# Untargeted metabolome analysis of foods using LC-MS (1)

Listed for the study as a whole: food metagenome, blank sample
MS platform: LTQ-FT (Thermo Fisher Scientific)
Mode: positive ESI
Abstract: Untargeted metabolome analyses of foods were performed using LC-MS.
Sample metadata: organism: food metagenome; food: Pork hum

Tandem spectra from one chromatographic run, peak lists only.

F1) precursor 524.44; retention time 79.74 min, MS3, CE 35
vs (above 50% of base peak): 180.90
s (15-50%): 176.53, 194.14, 223.36, 267.25, 327.39
m (4-15%): 162.96, 169.08, 171.29, 172.89, 271.24

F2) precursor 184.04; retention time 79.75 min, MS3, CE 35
vs (above 50% of base peak): 85.96
m (4-15%): 124.93

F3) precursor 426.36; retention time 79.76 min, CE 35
vs (above 50% of base peak): 265.29, 367.18
s (15-50%): 195.06, 209.15, 241.15, 247.28, 255.08, 269.11, 283.20, 297.27, 311.22
m (4-15%): 149.19, 157.15, 163.06, 177.05, 181.09, 191.21, 227.19

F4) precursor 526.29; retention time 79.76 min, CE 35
vs (above 50% of base peak): 385.27, 508.26
m (4-15%): 311.37, 465.15
w (below 4%): 293.44

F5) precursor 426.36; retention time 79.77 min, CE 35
vs (above 50% of base peak): 265.25, 297.20, 367.32, 368.25
s (15-50%): 157.00, 191.16, 247.27, 248.28, 255.18, 266.29, 269.23, 270.28, 283.22, 284.08, 298.23, 311.23, 312.39
m (4-15%): 256.23

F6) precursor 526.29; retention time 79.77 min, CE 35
vs (above 50% of base peak): 508.30, 509.27
s (15-50%): 385.34, 386.40
m (4-15%): 312.29
w (below 4%): 293.31, 294.36, 311.29, 466.32

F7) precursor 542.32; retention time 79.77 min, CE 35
vs (above 50% of base peak): 524.39
s (15-50%): 184.08

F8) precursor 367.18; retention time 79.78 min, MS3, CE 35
vs (above 50% of base peak): 265.35
s (15-50%): 247.47, 255.07, 283.27, 297.46
m (4-15%): 128.82, 166.98, 227.45, 241.04, 253.15, 290.83, 311.34
w (below 4%): 269.10

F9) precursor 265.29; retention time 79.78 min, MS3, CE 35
vs (above 50% of base peak): 247.27
s (15-50%): 223.51
m (4-15%): 98.98, 108.82, 122.98, 124.86, 141.16, 190.98
w (below 4%): 167.49, 181.08, 209.22

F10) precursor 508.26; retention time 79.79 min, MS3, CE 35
vs (above 50% of base peak): 293.30, 311.30, 465.35
s (15-50%): 241.23, 354.30
m (4-15%): 185.21, 197.18, 201.29, 203.25, 223.13, 227.19, 231.27, 237.01, 269.38, 298.14, 325.87, 337.38, 466.12

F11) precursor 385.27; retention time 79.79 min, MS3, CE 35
vs (above 50% of base peak): 130.99, 169.19, 180.69, 187.23, 198.06, 207.27, 210.98, 274.22
s (15-50%): 161.27, 171.22, 183.06, 185.11, 193.04, 199.07, 201.26, 213.27, 223.30, 305.34

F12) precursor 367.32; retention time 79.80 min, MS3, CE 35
vs (above 50% of base peak): 265.24, 269.27, 283.40, 297.32
s (15-50%): 148.22
m (4-15%): 179.00, 247.33, 295.40, 311.21

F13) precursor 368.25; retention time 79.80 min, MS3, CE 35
vs (above 50% of base peak): 266.32
s (15-50%): 298.22
m (4-15%): 157.19, 194.05, 248.62, 255.37, 284.83
w (below 4%): 297.11

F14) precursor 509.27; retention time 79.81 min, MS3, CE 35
vs (above 50% of base peak): 294.26, 312.23, 354.38, 355.40, 466.47
s (15-50%): 224.32, 283.40, 311.29, 465.68
m (4-15%): 165.12, 175.13, 180.19, 195.07, 204.13, 205.86, 266.20, 278.20, 373.06

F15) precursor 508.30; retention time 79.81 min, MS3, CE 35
vs (above 50% of base peak): 311.28, 465.41
s (15-50%): 147.03, 292.78, 354.33, 386.00, 398.28, 491.37
m (4-15%): 178.25, 203.18, 209.01, 229.37, 237.05, 241.07, 251.23, 269.40, 302.69, 337.37

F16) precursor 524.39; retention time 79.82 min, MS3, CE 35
vs (above 50% of base peak): 181.00, 465.29
s (15-50%): 197.19, 199.22, 201.21, 225.25, 267.17, 274.91
m (4-15%): 153.32, 183.33, 198.13, 235.13, 265.17, 378.67, 462.31

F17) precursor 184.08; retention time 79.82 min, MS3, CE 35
vs (above 50% of base peak): 86.07
s (15-50%): 59.97
m (4-15%): 125.07

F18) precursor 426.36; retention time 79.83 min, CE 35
vs (above 50% of base peak): 247.25, 265.31, 269.14, 283.13, 297.18, 367.33
s (15-50%): 156.95, 181.18, 241.02, 255.14, 311.19
m (4-15%): 149.07, 163.17, 191.11, 195.21, 199.12, 213.06, 325.24

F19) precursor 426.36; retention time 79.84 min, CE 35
vs (above 50% of base peak): 265.18, 367.16, 368.30
s (15-50%): 167.10, 177.10, 241.17, 247.21, 248.27, 255.14, 256.20, 266.19, 269.11, 270.22, 283.21, 284.18, 297.20, 298.27, 311.31

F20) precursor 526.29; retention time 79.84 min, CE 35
vs (above 50% of base peak): 508.26, 509.25
s (15-50%): 385.30, 386.28
m (4-15%): 311.18
w (below 4%): 283.26, 294.44, 312.21, 465.21

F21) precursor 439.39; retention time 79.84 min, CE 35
vs (above 50% of base peak): 380.37
m (4-15%): 334.31
w (below 4%): 265.19

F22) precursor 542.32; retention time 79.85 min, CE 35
vs (above 50% of base peak): 524.36
m (4-15%): 184.06
w (below 4%): 512.21

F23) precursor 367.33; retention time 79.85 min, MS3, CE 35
vs (above 50% of base peak): 265.18, 269.06, 319.63
s (15-50%): 151.31, 180.88, 213.23, 227.38, 247.40, 255.47, 283.15, 297.30, 311.35
m (4-15%): 138.75, 156.69, 241.26

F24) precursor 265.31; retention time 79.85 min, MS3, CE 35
vs (above 50% of base peak): 247.19
s (15-50%): 152.88
m (4-15%): 93.07, 96.92, 98.85, 124.99, 156.38, 165.09, 167.29, 168.91, 177.32, 183.18, 191.08
w (below 4%): 82.93, 151.23, 204.92, 251.97

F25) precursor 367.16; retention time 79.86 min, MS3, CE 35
vs (above 50% of base peak): 181.19, 212.97, 225.19, 265.29, 297.25, 311.33
s (15-50%): 227.39, 283.29

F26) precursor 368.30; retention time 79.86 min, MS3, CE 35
vs (above 50% of base peak): 227.00, 237.90, 266.33, 284.16, 298.17, 312.55
s (15-50%): 125.01, 129.18, 228.21, 242.15, 266.94, 311.55
m (4-15%): 165.11, 248.36, 256.42, 265.23, 270.08

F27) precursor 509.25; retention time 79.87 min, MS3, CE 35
vs (above 50% of base peak): 312.37
s (15-50%): 158.06, 203.19, 214.23, 224.20, 284.18, 294.16, 355.51, 410.52, 466.38
m (4-15%): 227.28, 246.17, 305.13, 332.30, 422.11, 431.17, 465.21, 467.33

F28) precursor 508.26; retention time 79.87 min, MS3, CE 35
vs (above 50% of base peak): 293.38, 311.31, 465.44
s (15-50%): 198.84, 211.17, 227.14, 241.22, 269.37, 283.41, 354.21, 490.34
m (4-15%): 154.92, 203.21, 209.26, 213.13, 255.41, 385.45, 464.82

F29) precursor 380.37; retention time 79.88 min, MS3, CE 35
vs (above 50% of base peak): 334.34
s (15-50%): 264.26, 265.13, 282.33, 362.31
m (4-15%): 135.13, 149.10, 352.03
w (below 4%): 139.28, 165.24, 208.32, 222.42, 247.10

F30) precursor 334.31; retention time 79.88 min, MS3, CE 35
vs (above 50% of base peak): 265.09
m (4-15%): 247.23, 263.35

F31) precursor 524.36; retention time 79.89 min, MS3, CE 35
vs (above 50% of base peak): 180.94
s (15-50%): 234.87
m (4-15%): 199.12, 201.20, 225.47, 298.82, 465.62

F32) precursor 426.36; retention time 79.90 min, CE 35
vs (above 50% of base peak): 265.18, 266.17, 283.22, 367.21, 368.30
s (15-50%): 163.11, 227.10, 241.09, 247.20, 248.30, 255.21, 269.19, 270.20, 284.16, 297.09, 298.28, 311.26, 312.28

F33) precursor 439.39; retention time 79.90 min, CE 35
vs (above 50% of base peak): 380.35
m (4-15%): 334.25
w (below 4%): 265.11, 336.48

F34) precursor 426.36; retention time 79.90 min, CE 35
vs (above 50% of base peak): 266.30, 368.21
s (15-50%): 241.18, 247.17, 248.22, 256.22, 265.15, 267.25, 270.19, 283.37, 284.18, 297.19, 298.18, 312.14, 369.23
m (4-15%): 156.98, 269.14, 311.22

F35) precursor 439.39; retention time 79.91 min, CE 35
vs (above 50% of base peak): 380.40, 381.40
m (4-15%): 265.24, 422.36
w (below 4%): 266.12, 283.25, 299.39, 334.15, 335.16

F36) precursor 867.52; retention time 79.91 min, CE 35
vs (above 50% of base peak): 251.30, 478.03, 507.25, 687.56, 777.45, 787.37, 848.58
s (15-50%): 290.99, 592.22, 673.21, 709.70, 808.11, 824.50, 849.36
m (4-15%): 465.44, 711.06

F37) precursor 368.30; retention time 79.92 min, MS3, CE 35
vs (above 50% of base peak): 135.84, 214.19, 247.12, 266.26, 270.19, 284.32, 325.34
s (15-50%): 167.29, 226.90, 240.92, 250.52, 255.96, 297.25, 298.33, 312.31, 326.54
m (4-15%): 241.94, 283.26

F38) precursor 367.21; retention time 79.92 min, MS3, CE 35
vs (above 50% of base peak): 247.09, 265.00, 269.22
s (15-50%): 129.23, 143.19, 297.07, 325.42, 331.28
m (4-15%): 176.97, 213.04, 241.22, 311.03

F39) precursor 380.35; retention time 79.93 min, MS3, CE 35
vs (above 50% of base peak): 334.36
s (15-50%): 264.24, 265.20, 282.34
m (4-15%): 121.08, 247.28, 352.11, 362.10
w (below 4%): 263.07

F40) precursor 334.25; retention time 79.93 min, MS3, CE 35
vs (above 50% of base peak): 265.07
w (below 4%): 245.30

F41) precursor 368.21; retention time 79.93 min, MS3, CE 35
vs (above 50% of base peak): 248.03, 265.36, 284.03, 312.43
s (15-50%): 163.33, 241.12, 255.12, 256.30, 266.55, 270.24
m (4-15%): 152.99, 298.14, 311.54

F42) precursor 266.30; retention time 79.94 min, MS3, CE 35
vs (above 50% of base peak): 135.83, 150.29, 248.32
s (15-50%): 83.82, 108.88, 110.93, 120.84, 122.96, 135.10, 174.75, 192.17
m (4-15%): 164.05, 205.22

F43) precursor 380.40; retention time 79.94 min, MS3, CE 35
vs (above 50% of base peak): 334.37
s (15-50%): 264.39, 265.21, 282.34
m (4-15%): 135.05, 247.11, 335.40, 352.17, 362.28
w (below 4%): 121.02, 149.09, 177.12, 193.96, 206.50, 222.19

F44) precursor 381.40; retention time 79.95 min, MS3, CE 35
vs (above 50% of base peak): 335.20
s (15-50%): 265.37, 283.42
m (4-15%): 163.12, 248.33, 264.33, 266.28, 282.51
w (below 4%): 120.87, 134.91, 180.76, 195.15, 353.31, 363.59

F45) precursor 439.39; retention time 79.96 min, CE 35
vs (above 50% of base peak): 380.38
m (4-15%): 334.24
w (below 4%): 265.08, 282.40

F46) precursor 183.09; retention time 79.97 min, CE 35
vs (above 50% of base peak): 164.88
s (15-50%): 146.85
m (4-15%): 128.99

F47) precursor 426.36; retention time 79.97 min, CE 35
vs (above 50% of base peak): 248.24, 266.32, 368.28
s (15-50%): 227.14, 247.29, 255.09, 256.04, 265.24, 270.21, 283.24, 284.20, 297.21, 298.12, 311.39, 312.26, 326.30, 367.43, 369.28

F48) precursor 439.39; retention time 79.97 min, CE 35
vs (above 50% of base peak): 380.40
s (15-50%): 381.43
w (below 4%): 265.14, 282.39, 334.27

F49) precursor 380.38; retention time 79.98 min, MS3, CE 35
vs (above 50% of base peak): 334.25
s (15-50%): 264.15, 265.20, 282.43, 362.28
m (4-15%): 134.91, 149.13, 208.13
w (below 4%): 121.22, 137.15, 177.05, 180.57, 194.47, 247.38, 320.30

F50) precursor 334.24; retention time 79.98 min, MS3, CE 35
vs (above 50% of base peak): 265.22
s (15-50%): 149.10, 231.96
m (4-15%): 169.13, 247.29, 292.52

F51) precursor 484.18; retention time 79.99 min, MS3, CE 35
vs (above 50% of base peak): 441.37
s (15-50%): 269.17, 287.26, 330.38
m (4-15%): 199.13, 466.30
w (below 4%): 188.86, 276.70, 303.24, 344.11, 371.20, 455.38, 467.72

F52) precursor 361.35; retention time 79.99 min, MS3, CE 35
vs (above 50% of base peak): 203.17
s (15-50%): 119.00, 131.01, 145.12, 157.03, 170.98, 175.01, 185.06, 197.00, 199.12, 259.30, 269.19, 287.41
m (4-15%): 116.89, 190.94, 201.29, 217.30, 343.36

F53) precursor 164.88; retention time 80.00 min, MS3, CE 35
vs (above 50% of base peak): 146.94
s (15-50%): 128.94
m (4-15%): 68.88
w (below 4%): 91.07, 120.90

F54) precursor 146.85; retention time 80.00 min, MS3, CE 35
vs (above 50% of base peak): 68.86, 128.93
m (4-15%): 110.67, 119.09

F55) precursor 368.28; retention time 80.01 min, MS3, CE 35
vs (above 50% of base peak): 241.26, 298.25
s (15-50%): 177.32, 208.93, 248.41, 255.08, 265.18, 266.35, 312.31
m (4-15%): 191.15, 270.26, 283.17, 284.03, 286.22, 310.18, 311.17, 326.30

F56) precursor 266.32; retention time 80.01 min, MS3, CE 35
vs (above 50% of base peak): 248.15
m (4-15%): 95.16, 112.04, 130.29, 135.22
w (below 4%): 82.86, 121.34, 138.18, 149.80, 163.84, 177.08

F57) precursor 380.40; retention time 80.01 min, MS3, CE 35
vs (above 50% of base peak): 334.35
s (15-50%): 264.19, 265.18, 282.38
m (4-15%): 135.08, 149.07, 247.29, 335.35, 352.04, 362.29
w (below 4%): 116.07, 120.86, 206.47, 208.12, 283.42

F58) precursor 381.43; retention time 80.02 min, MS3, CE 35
vs (above 50% of base peak): 335.27
s (15-50%): 265.28, 266.24, 363.39
m (4-15%): 135.10, 264.08, 282.43, 283.41
w (below 4%): 120.75, 166.12, 181.41, 248.09

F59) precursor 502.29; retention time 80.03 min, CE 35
vs (above 50% of base peak): 485.26
s (15-50%): 362.33
m (4-15%): 270.30, 361.20, 442.35, 484.60
w (below 4%): 287.38, 288.40, 460.26

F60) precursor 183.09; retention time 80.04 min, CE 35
vs (above 50% of base peak): 146.89, 164.89
m (4-15%): 128.97
